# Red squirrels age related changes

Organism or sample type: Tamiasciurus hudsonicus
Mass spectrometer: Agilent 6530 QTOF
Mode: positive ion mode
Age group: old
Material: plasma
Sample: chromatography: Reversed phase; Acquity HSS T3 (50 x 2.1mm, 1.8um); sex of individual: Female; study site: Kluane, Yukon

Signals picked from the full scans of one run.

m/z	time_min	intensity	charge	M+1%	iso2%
908.032	27.03	2.1e4	1	71	37
703.751	27.04	5.2e4	-	-	-
643.693	27.11	6.7e5	1	43	10
603.686	27.11	7.0e4	1	41	11
638.736	27.11	3.8e4	1	45	-
703.566	27.15	3.9e4	-	-	-
801.688	27.17	8.0e4	1	49	14
899.718	27.19	4.1e4	-	-	-
143.959	27.24	3.9e4	-	-	-
184.986	27.29	3.5e4	-	-	-
168.983	27.34	3.6e4	1	17	-
908.777	27.41	2.1e4	-	-	-
842.665	27.46	2.9e4	1	54	18
791.618	27.54	6.2e4	1	53	17
669.548	27.55	3.3e4	1	44	-
622.615	27.59	3.9e4	1	43	11
604.604	27.60	2.4e4	1	45	12
644.598	27.61	6.1e4	1	43	10
84.960	27.72	3.9e4	-	-	-
915.708	27.79	3.1e4	1	62	-
670.610	27.80	3.5e4	-	-	-
648.630	27.80	2.2e4	1	50	13
671.603	27.80	2.1e4	-	-	-
906.007	27.87	6.7e4	-	-	-
900.039	27.87	2.2e4	-	-	-
907.774	27.88	3.3e4	-	-	-
908.028	27.89	3.2e4	-	-	-
903.746	27.91	2.6e5	1	62	25
898.788	27.93	3.5e4	-	-	-
899.779	27.93	2.4e4	1	46	-
815.924	27.98	9.5e4	-	-	-
816.927	28.00	4.9e4	1	29	6
903.998	28.18	3.1e5	-	-	-
900.040	28.18	2.9e4	-	-	-
899.039	28.20	4.1e4	-	-	-
905.001	28.21	2.0e5	-	-	-
645.707	28.44	3.8e4	1	42	-
636.790	28.50	3.3e4	1	46	11
658.780	28.51	3.2e4	1	46	12
671.736	28.82	2.3e4	1	45	-
922.010	29.24	4.8e4	1	62	-
672.793	29.60	6.1e4	1	45	11
650.809	29.60	4.2e4	1	45	12
632.792	29.60	2.4e4	1	47	14
